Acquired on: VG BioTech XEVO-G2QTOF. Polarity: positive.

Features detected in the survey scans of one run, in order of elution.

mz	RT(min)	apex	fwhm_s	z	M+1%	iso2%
295.228	12.24	1.3e2	5	-	-	-
86.079	12.24	1.2e2	16	-	-	-
187.124	12.27	2.9e2	5	-	-	-
273.166	12.27	2.1e2	5	-	-	-
367.184	12.27	2.0e2	4	-	-	-
103.130	12.27	1.5e2	15	-	-	-
141.135	12.27	1.4e2	6	-	-	-
721.504	12.27	1.4e2	4	-	-	-
100.078	12.27	1.2e2	8	-	-	-
351.190	12.28	2.5e2	6	-	-	-
149.023	12.28	2.3e2	5	-	-	-
589.410	12.28	1.3e2	10	-	-	-
810.565	12.28	1.2e2	5	-	-	-
295.232	12.28	1.2e2	6	-	-	-
79.022	12.29	3.1e2	4	-	-	-
363.157	12.29	2.4e2	7	-	-	-
326.378	12.29	2.3e2	7	-	-	-
279.090	12.29	1.8e2	8	-	-	-
235.134	12.29	1.7e2	9	-	-	-
336.051	12.29	1.3e2	6	-	-	-
338.354	12.29	1.2e2	8	-	-	-
207.164	12.29	2.1e2	3	-	-	-
383.177	12.29	1.8e2	6	-	-	-
525.226	12.29	1.6e2	5	-	-	-
236.146	12.30	4.0e2	7	-	-	-
170.098	12.30	2.6e2	8	-	-	-
111.092	12.30	2.1e2	6	-	-	-
252.210	12.30	1.4e2	6	-	-	-
351.203	12.30	1.2e2	3	-	-	-
367.192	12.31	2.3e2	3	-	-	-
275.127	12.31	1.6e2	7	-	-	-
279.223	12.31	1.6e2	2	-	-	-
60.044	12.31	1.2e2	3	-	-	-
251.185	12.33	3.5e2	11	-	-	-
365.167	12.33	2.7e2	6	-	-	-
191.962	12.33	1.9e2	17	-	-	-
547.520	12.33	1.4e2	2	-	-	-
189.960	12.34	2.1e2	3	-	-	-
281.245	12.34	1.7e2	8	-	-	-
383.187	12.35	1.9e2	1	-	-	-
235.186	12.35	1.6e2	5	-	-	-
142.121	12.36	2.2e2	2	-	-	-
114.091	12.36	1.9e2	11	-	-	-
429.164	12.36	1.2e2	5	-	-	-
309.220	12.36	1.2e2	5	-	-	-
142.097	12.36	2.1e2	12	-	-	-
279.097	12.36	1.6e2	7	-	-	-
145.982	12.36	1.3e2	7	-	-	-
136.019	12.36	1.3e2	6	-	-	-
128.107	12.36	1.2e2	4	-	-	-
309.227	12.36	1.2e2	2	-	-	-
284.332	12.37	2.2e2	5	-	-	-
231.098	12.37	1.5e2	3	-	-	-
273.170	12.38	2.6e2	7	-	-	-
111.019	12.38	2.1e2	5	-	-	-
279.231	12.38	1.9e2	5	-	-	-
349.189	12.38	1.4e2	6	-	-	-
391.278	12.38	1.2e2	5	-	-	-
102.073	12.39	2.4e2	5	-	-	-
79.023	12.39	1.7e2	4	-	-	-
245.122	12.42	2.4e2	4	-	-	-
367.174	12.42	2.1e2	6	-	-	-
149.023	12.42	1.9e2	5	-	-	-
353.206	12.42	1.5e2	7	-	-	-
235.181	12.42	2.7e2	31	-	-	-
355.410	12.42	2.0e2	18	-	-	-
338.341	12.43	2.6e2	4	-	-	-
111.023	12.43	1.3e2	8	-	-	-
363.154	12.44	1.9e2	9	-	-	-
136.023	12.44	1.3e2	6	-	-	-
351.194	12.45	3.0e2	4	-	-	-
391.293	12.45	1.6e2	4	-	-	-
401.209	12.45	1.5e2	3	-	-	-
86.079	12.45	1.5e2	8	-	-	-
254.142	12.45	1.4e2	4	-	-	-
399.208	12.45	1.3e2	6	-	-	-
115.087	12.45	1.2e2	8	-	-	-
366.375	12.46	3.7e2	2	-	-	-
182.188	12.46	3.5e2	8	-	-	-
79.021	12.46	2.6e2	5	-	-	-
100.074	12.46	1.6e2	4	-	-	-
309.227	12.46	1.2e2	3	-	-	-
367.188	12.47	2.6e2	4	-	-	-
289.131	12.47	2.2e2	6	-	-	-
365.174	12.48	2.3e2	4	-	-	-
531.407	12.48	1.7e2	7	-	-	-
141.139	12.48	1.5e2	11	-	-	-
184.985	12.48	1.4e2	13	-	-	-
367.196	12.48	1.3e2	4	-	-	-
236.146	12.49	2.9e2	4	-	-	-
191.960	12.49	2.6e2	7	-	-	-
251.182	12.49	2.2e2	7	-	-	-
112.086	12.49	3.5e2	3	-	-	-
349.179	12.49	2.7e2	17	-	-	-
242.279	12.50	2.6e2	6	-	-	-
381.169	12.50	1.8e2	4	-	-	-
537.170	12.50	1.7e2	7	-	-	-
129.065	12.51	1.7e2	4	-	-	-
391.277	12.51	1.6e2	4	-	-	-
231.097	12.51	1.5e2	10	-	-	-
399.199	12.51	1.5e2	2	-	-	-
189.958	12.51	1.4e2	7	-	-	-
559.090	12.52	3.0e2	5	-	-	-
335.197	12.52	2.4e2	11	-	-	-
275.987	12.52	1.4e2	5	-	-	-
721.478	12.52	1.4e2	5	-	-	-
353.205	12.52	1.7e2	6	-	-	-
293.204	12.52	1.2e2	5	-	-	-
569.358	12.52	1.2e2	8	-	-	-
429.247	12.55	2.0e2	4	-	-	-
399.177	12.55	1.7e2	5	-	-	-
111.022	12.55	1.6e2	5	-	-	-
284.328	12.55	1.5e2	9	-	-	-
284.338	12.55	1.5e2	8	-	-	-
295.222	12.56	1.9e2	5	-	-	-
246.122	12.57	1.2e2	4	-	-	-
517.291	12.58	2.4e2	6	-	-	-
338.342	12.58	1.9e2	5	-	-	-
242.287	12.58	2.1e2	5	-	-	-
537.161	12.58	2.0e2	4	-	-	-
136.021	12.58	1.7e2	4	-	-	-
229.142	12.58	1.6e2	8	-	-	-
105.953	12.58	1.5e2	5	-	-	-
363.153	12.58	1.4e2	3	-	-	-
273.168	12.59	2.8e2	2	-	-	-
349.169	12.59	2.8e2	8	-	-	-
103.954	12.59	2.2e2	12	-	-	-
187.127	12.59	2.0e2	9	-	-	-
142.098	12.59	1.6e2	6	-	-	-
154.139	12.59	1.5e2	8	-	-	-
198.186	12.59	1.3e2	4	-	-	-
251.187	12.60	3.0e2	4	-	-	-
279.099	12.60	2.7e2	4	-	-	-
207.163	12.60	1.6e2	6	-	-	-
363.165	12.60	1.2e2	8	-	-	-
399.195	12.61	1.5e2	5	-	-	-
401.203	12.61	1.4e2	9	-	-	-
365.167	12.62	1.6e2	14	-	-	-
116.106	12.62	1.2e2	6	-	-	-
103.131	12.63	2.9e2	5	-	-	-
273.171	12.63	2.2e2	3	-	-	-
367.194	12.63	1.8e2	8	-	-	-
86.082	12.63	1.4e2	2	-	-	-
279.088	12.63	1.4e2	4	-	-	-
251.184	12.64	3.2e2	8	-	-	-
233.079	12.64	1.8e2	6	-	-	-
441.261	12.64	1.3e2	8	-	-	-
102.076	12.64	1.3e2	13	-	-	-
255.158	12.64	1.2e2	7	-	-	-
309.232	12.64	1.2e2	4	-	-	-
97.075	12.65	1.4e2	5	-	-	-
100.076	12.67	1.5e2	9	-	-	-
191.962	12.69	1.7e2	7	-	-	-
391.272	12.69	1.6e2	7	-	-	-
149.022	12.69	1.3e2	4	-	-	-
279.233	12.70	2.1e2	3	-	-	-
103.956	12.70	1.3e2	10	-	-	-
60.045	12.70	1.3e2	8	-	-	-
142.127	12.70	1.2e2	4	-	-	-
349.177	12.71	2.4e2	7	-	-	-
279.092	12.71	2.4e2	7	-	-	-
142.096	12.71	1.7e2	6	-	-	-
335.195	12.71	1.2e2	3	-	-	-
111.090	12.72	2.7e2	18	-	-	-
116.106	12.72	1.6e2	3	-	-	-
122.095	12.72	1.3e2	7	-	-	-
178.948	12.72	1.2e2	4	-	-	-
79.023	12.73	2.5e2	4	-	-	-
413.178	12.73	1.6e2	3	-	-	-
219.978	12.73	1.5e2	6	-	-	-
236.148	12.73	2.8e2	4	-	-	-
367.187	12.73	2.4e2	12	-	-	-
391.286	12.73	1.7e2	4	-	-	-
351.189	12.73	1.7e2	3	-	-	-
363.153	12.73	1.5e2	5	-	-	-
114.091	12.73	1.2e2	6	-	-	-
252.215	12.75	2.1e2	3	-	-	-
86.079	12.75	1.8e2	3	-	-	-
189.956	12.75	1.6e2	10	-	-	-
794.247	12.75	1.4e2	2	-	-	-
289.143	12.75	3.8e2	7	-	-	-
347.183	12.75	1.8e2	4	-	-	-
129.066	12.75	1.6e2	4	-	-	-
281.242	12.75	1.4e2	2	-	-	-
142.122	12.77	3.5e2	2	-	-	-
113.107	12.77	2.4e2	9	-	-	-
336.919	12.79	2.8e2	6	-	-	-
285.919	12.79	2.0e2	6	-	-	-
180.005	12.80	3.8e2	5	-	-	-
143.979	12.80	3.6e2	6	-	-	-
160.983	12.80	3.6e2	6	-	-	-
98.959	12.80	3.0e2	7	-	-	-
183.980	12.80	1.9e2	8	-	-	-
148.058	12.80	1.8e2	6	-	-	-
108.021	12.80	1.8e2	6	-	-	-
180.994	12.80	1.4e2	8	-	-	-
132.034	12.80	1.2e2	7	-	-	-
236.955	12.84	2.8e2	6	-	-	-
199.984	12.85	1.3e2	5	-	-	-
155.964	12.85	1.2e2	4	-	-	-
130.009	12.86	3.9e2	14	-	-	-
243.887	12.86	2.0e2	7	-	-	-
171.990	12.86	1.8e2	7	-	-	-
242.981	12.87	2.9e2	3	-	-	-
193.005	12.87	2.1e2	2	-	-	-
140.954	12.88	3.7e2	6	-	-	-
143.041	12.88	2.8e2	4	-	-	-
108.959	12.88	2.2e2	3	-	-	-
168.997	12.88	2.0e2	3	-	-	-
109.023	12.88	1.7e2	2	-	-	-
150.987	12.88	1.6e2	5	-	-	-
176.956	12.89	1.3e2	3	-	-	-
140.944	12.89	1.2e2	4	-	-	-
151.980	12.90	2.1e2	3	-	-	-
127.974	12.91	2.8e2	4	-	-	-
146.982	12.91	2.3e2	3	-	-	-
124.957	12.91	2.1e2	10	-	-	-
150.994	12.91	1.3e2	3	-	-	-
108.963	12.91	2.6e2	8	-	-	-
229.933	12.91	1.8e2	2	-	-	-
151.977	12.91	1.7e2	5	-	-	-
249.915	12.92	4.0e2	5	-	-	-
356.848	12.92	2.3e2	2	-	-	-
286.903	12.92	2.0e2	1	-	-	-
354.850	12.92	1.9e2	5	-	-	-
355.838	12.92	1.4e2	5	-	-	-
258.885	12.92	3.2e2	9	-	-	-
243.882	12.92	3.0e2	5	-	-	-
253.909	12.92	2.9e2	4	-	-	-
159.983	12.92	2.0e2	4	-	-	-
169.000	12.92	1.5e2	3	-	-	-
139.468	12.92	1.3e2	5	-	-	-
249.906	12.92	1.2e2	5	-	-	-
258.909	12.93	3.5e2	4	-	-	-
255.922	12.93	3.1e2	2	-	-	-
125.967	12.93	2.0e2	6	-	-	-
183.986	12.93	1.7e2	1	-	-	-
190.955	12.93	1.5e2	7	-	-	-
341.813	12.94	3.6e2	4	-	-	-
283.911	12.94	3.1e2	8	-	-	-
146.979	12.94	2.6e2	5	-	-	-
257.928	12.94	1.5e2	9	-	-	-
140.952	12.97	3.5e2	15	-	-	-
188.959	12.97	3.2e2	6	-	-	-
102.013	12.97	2.6e2	15	-	-	-
274.858	12.97	2.1e2	5	-	-	-
184.964	12.97	1.6e2	14	-	-	-
99.512	12.97	1.6e2	3	-	-	-
108.022	12.97	1.5e2	7	-	-	-
149.931	12.97	1.4e2	14	-	-	-
154.970	12.98	3.8e2	8	-	-	-
242.985	12.98	3.0e2	9	-	-	-
172.958	12.98	2.8e2	11	-	-	-
181.980	12.98	1.9e2	4	-	-	-
239.884	12.98	1.6e2	8	-	-	-
190.478	12.98	1.6e2	9	-	-	-
259.892	12.98	1.2e2	8	-	-	-
152.994	13.00	2.2e2	9	-	-	-
90.508	13.01	3.8e2	4	-	-	-
242.888	13.01	3.1e2	11	-	-	-
180.989	13.01	2.6e2	12	-	-	-
178.987	13.01	2.1e2	8	-	-	-
137.988	13.01	2.0e2	11	-	-	-
111.967	13.01	1.8e2	16	-	-	-
115.961	13.02	2.0e2	11	-	-	-
234.951	13.02	1.8e2	9	-	-	-
200.997	13.02	1.7e2	9	-	-	-
155.971	13.02	1.4e2	10	-	-	-
114.963	13.02	1.2e2	6	-	-	-
147.969	13.04	3.0e2	16	-	-	-
111.985	13.04	2.5e2	22	-	-	-
196.993	13.04	1.8e2	13	-	-	-
242.989	13.04	1.4e2	9	-	-	-
186.979	13.05	3.4e2	9	-	-	-
219.933	13.05	1.4e2	8	-	-	-
193.934	13.05	1.4e2	16	-	-	-
161.465	13.05	1.4e2	9	-	-	-
219.926	13.05	1.3e2	6	-	-	-
140.990	13.06	2.0e2	8	-	-	-
142.989	13.06	1.7e2	7	-	-	-
146.976	13.06	1.4e2	7	-	-	-
287.888	13.11	1.5e2	6	-	-	-
111.982	13.13	2.6e2	20	-	-	-
141.983	13.13	1.8e2	16	-	-	-
276.896	13.13	1.7e2	4	-	-	-
181.977	13.13	1.6e2	4	-	-	-
89.940	13.13	1.4e2	3	-	-	-
172.994	13.14	1.6e2	18	-	-	-
113.016	13.14	1.3e2	5	-	-	-
236.940	13.15	2.1e2	4	-	-	-
259.886	13.15	1.7e2	8	-	-	-
125.960	13.15	1.2e2	14	-	-	-
193.927	13.16	2.2e2	7	-	-	-
178.991	13.16	1.4e2	5	-	-	-
114.972	13.18	2.3e2	8	-	-	-
201.957	13.18	1.3e2	12	-	-	-
138.480	13.18	1.2e2	7	-	-	-
128.971	13.19	2.3e2	16	-	-	-
125.964	13.19	1.9e2	13	-	-	-
275.894	13.19	1.2e2	17	-	-	-
112.956	13.20	1.8e2	5	-	-	-
200.975	13.20	1.5e2	7	-	-	-
126.957	13.20	1.5e2	7	-	-	-
137.963	13.23	1.7e2	11	-	-	-
149.930	13.25	1.6e2	4	-	-	-
89.938	13.25	1.3e2	5	-	-	-
184.960	13.27	2.1e2	12	-	-	-
114.968	13.27	2.1e2	6	-	-	-
200.970	13.27	1.5e2	4	-	-	-
276.894	13.27	1.4e2	3	-	-	-
131.967	13.28	2.7e2	12	-	-	-
98.513	13.28	1.9e2	6	-	-	-
180.987	13.28	1.5e2	5	-	-	-
186.985	13.29	2.2e2	2	-	-	-
303.886	13.29	2.1e2	5	-	-	-
183.990	13.29	2.0e2	4	-	-	-
176.970	13.29	1.8e2	7	-	-	-
193.931	13.30	1.9e2	6	-	-	-
112.954	13.31	2.2e2	4	-	-	-
161.970	13.31	1.4e2	9	-	-	-
276.900	13.31	1.4e2	7	-	-	-
236.943	13.31	1.3e2	4	-	-	-
138.997	13.31	1.2e2	11	-	-	-
129.954	13.32	2.0e2	6	-	-	-
102.012	13.32	1.6e2	7	-	-	-
183.985	13.33	2.5e2	4	-	-	-
114.970	13.33	2.1e2	4	-	-	-
172.952	13.33	2.1e2	4	-	-	-
149.936	13.33	1.9e2	7	-	-	-
139.965	13.34	4.0e2	7	-	-	-
193.927	13.37	1.4e2	8	-	-	-
89.940	13.38	1.6e2	8	-	-	-
453.777	13.38	1.3e2	6	-	-	-
287.887	13.38	1.3e2	9	-	-	-
276.888	13.38	1.2e2	4	-	-	-
184.964	13.39	2.3e2	8	-	-	-
148.980	13.39	1.4e2	8	-	-	-
180.990	13.39	1.3e2	6	-	-	-
153.130	13.39	1.2e2	5	-	-	-
275.888	13.40	2.7e2	8	-	-	-
236.938	13.40	1.3e2	7	-	-	-
147.933	13.41	2.4e2	8	-	-	-
263.864	13.41	1.7e2	4	-	-	-
303.884	13.41	1.6e2	3	-	-	-
259.891	13.41	1.4e2	8	-	-	-
160.966	13.41	1.3e2	16	-	-	-
97.972	13.42	2.6e2	4	-	-	-
131.928	13.42	1.6e2	13	-	-	-
200.973	13.42	1.6e2	5	-	-	-
145.954	13.44	3.0e2	12	-	-	-
199.984	13.44	2.1e2	8	-	-	-
111.018	13.44	1.9e2	5	-	-	-
183.991	13.44	1.8e2	6	-	-	-
128.972	13.44	1.8e2	8	-	-	-
131.971	13.44	1.7e2	10	-	-	-
137.964	13.47	1.3e2	8	-	-	-
161.969	13.50	3.1e2	4	-	-	-
158.002	13.50	3.0e2	8	-	-	-
146.940	13.50	2.9e2	5	-	-	-
89.506	13.50	2.4e2	7	-	-	-
184.961	13.52	1.7e2	11	-	-	-
304.894	13.52	1.2e2	7	-	-	-
186.981	13.53	1.8e2	5	-	-	-
131.967	13.53	1.7e2	8	-	-	-
172.976	13.54	1.7e2	5	-	-	-
180.985	13.54	1.6e2	6	-	-	-
116.948	13.54	1.5e2	9	-	-	-
149.935	13.54	1.2e2	8	-	-	-
164.948	13.57	1.9e2	3	-	-	-
200.971	13.57	1.8e2	3	-	-	-
89.939	13.58	2.0e2	9	-	-	-
191.932	13.58	1.3e2	7	-	-	-
303.881	13.58	1.3e2	6	-	-	-
130.008	13.59	2.1e2	5	-	-	-
258.879	13.60	1.6e2	8	-	-	-
172.956	13.60	1.2e2	8	-	-	-
235.867	13.63	1.4e2	4	-	-	-
97.966	13.64	3.5e2	4	-	-	-
246.860	13.64	3.0e2	6	-	-	-
241.884	13.65	2.0e2	4	-	-	-
111.968	13.65	1.7e2	9	-	-	-
276.893	13.65	1.6e2	4	-	-	-
159.957	13.65	1.5e2	4	-	-	-
183.991	13.65	1.2e2	2	-	-	-
140.954	13.66	1.2e2	4	-	-	-
161.972	13.67	1.9e2	11	-	-	-
147.929	13.67	1.4e2	7	-	-	-
145.953	13.69	2.7e2	15	-	-	-
171.993	13.70	2.5e2	4	-	-	-
114.962	13.70	1.2e2	4	-	-	-
156.963	13.71	2.6e2	1	-	-	-
163.967	13.71	1.8e2	3	-	-	-
184.957	13.71	1.4e2	2	-	-	-
172.977	13.71	1.3e2	7	-	-	-
275.894	13.71	1.2e2	4	-	-	-
160.970	13.71	1.2e2	2	-	-	-
99.969	13.71	1.2e2	7	-	-	-
235.871	13.72	1.8e2	7	-	-	-
186.980	13.74	2.1e2	11	-	-	-
89.941	13.75	2.1e2	5	-	-	-
